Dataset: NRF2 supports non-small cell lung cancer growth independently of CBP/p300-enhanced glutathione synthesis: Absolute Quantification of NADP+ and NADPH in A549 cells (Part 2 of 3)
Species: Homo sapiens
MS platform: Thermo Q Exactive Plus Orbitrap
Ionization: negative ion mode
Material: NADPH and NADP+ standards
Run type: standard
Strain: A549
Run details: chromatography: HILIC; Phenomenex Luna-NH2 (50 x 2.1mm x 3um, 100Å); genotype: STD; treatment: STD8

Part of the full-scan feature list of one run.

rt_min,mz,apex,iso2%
2.53,65.015,7.0e5,-
2.53,172.950,6.1e4,-
2.53,216.978,4.5e4,-
2.53,174.985,3.6e4,-
2.53,80.965,3.6e4,-
2.53,143.072,3.0e4,-
2.53,239.060,2.7e4,-
2.53,216.966,2.6e4,-
2.54,155.947,1.4e6,-
2.54,135.971,5.7e5,-
2.54,78.966,1.2e5,-
2.55,65.015,6.9e5,-
2.55,98.972,1.8e5,-
2.55,173.962,3.2e4,-
2.55,217.107,2.5e4,-
2.56,175.043,1.2e6,-
2.56,76.970,3.4e5,-
2.56,60.020,5.9e4,-
2.56,202.978,4.8e4,-
2.56,216.972,3.8e4,-
2.56,554.961,2.7e4,-
2.56,385.002,2.6e4,-
2.57,135.971,5.7e5,-
2.57,141.012,3.5e5,-
2.57,172.081,1.7e5,-
2.57,179.056,1.0e5,-
2.57,172.950,6.9e4,-
2.57,247.041,5.4e4,-
2.57,126.997,3.3e4,-
2.58,204.971,2.7e4,-
2.59,511.329,2.3e5,-
2.59,172.966,5.7e4,-
2.59,217.038,3.7e4,-
2.59,194.989,3.1e4,-
2.59,539.323,3.1e4,-
2.59,105.020,2.8e4,-
2.59,203.093,2.6e4,-
2.59,195.051,1.1e5,-
2.59,60.020,6.3e4,-
2.59,155.945,3.5e4,-
2.59,205.072,3.2e4,-
2.60,118.030,3.4e4,-
2.60,94.981,9.6e5,-
2.61,187.061,3.5e4,-
2.61,172.950,8.0e4,-
2.61,155.952,3.3e4,-
2.62,135.971,5.0e5,-
2.62,141.013,3.1e5,-
2.62,157.054,2.8e4,-
2.64,76.970,3.4e5,-
2.64,217.034,3.3e4,-
2.64,232.967,2.7e4,-
2.64,141.030,4.0e4,-
2.65,141.029,4.8e4,-
2.65,216.979,4.6e4,-
2.65,202.998,3.6e4,-
2.65,199.007,2.8e4,-
2.66,96.977,4.3e5,-
2.67,94.981,9.9e5,-
2.67,141.012,3.5e5,-
2.67,313.931,5.1e4,-
2.67,202.030,4.3e4,-
2.67,142.996,3.5e4,-
2.67,190.949,2.6e4,-
2.67,215.995,2.9e4,-
2.69,94.981,9.7e5,-
2.69,299.013,3.6e4,-
2.69,223.029,2.6e4,-
2.70,132.982,6.3e5,-
2.70,568.977,8.4e4,-
2.70,149.046,3.7e4,-
2.70,606.988,3.0e4,-
2.70,73.030,4.9e5,-
2.70,155.002,3.0e5,-
2.71,136.992,8.5e4,-
2.71,173.962,3.0e4,-
2.72,141.012,3.8e5,-
2.72,202.978,3.8e4,-
2.72,126.997,3.3e4,-
2.72,808.969,3.0e4,-
2.72,703.004,2.8e4,-
2.72,94.981,1.1e6,-
2.72,135.971,5.5e5,-
2.72,65.015,5.4e5,-
2.72,155.002,3.0e5,-
2.72,158.046,6.8e4,-
2.72,172.965,6.1e4,-
2.72,155.952,2.9e4,-
2.73,141.030,5.0e4,-
2.73,732.984,3.2e4,-
2.73,96.977,3.9e5,-
2.75,132.982,6.7e5,-
2.75,65.015,4.7e5,-
2.75,76.970,3.5e5,-
2.76,172.096,1.3e5,-
2.76,98.025,3.1e4,-
2.77,157.054,2.6e4,-
2.78,132.982,6.3e5,-
2.78,603.962,3.2e4,-
2.78,546.020,3.1e4,-
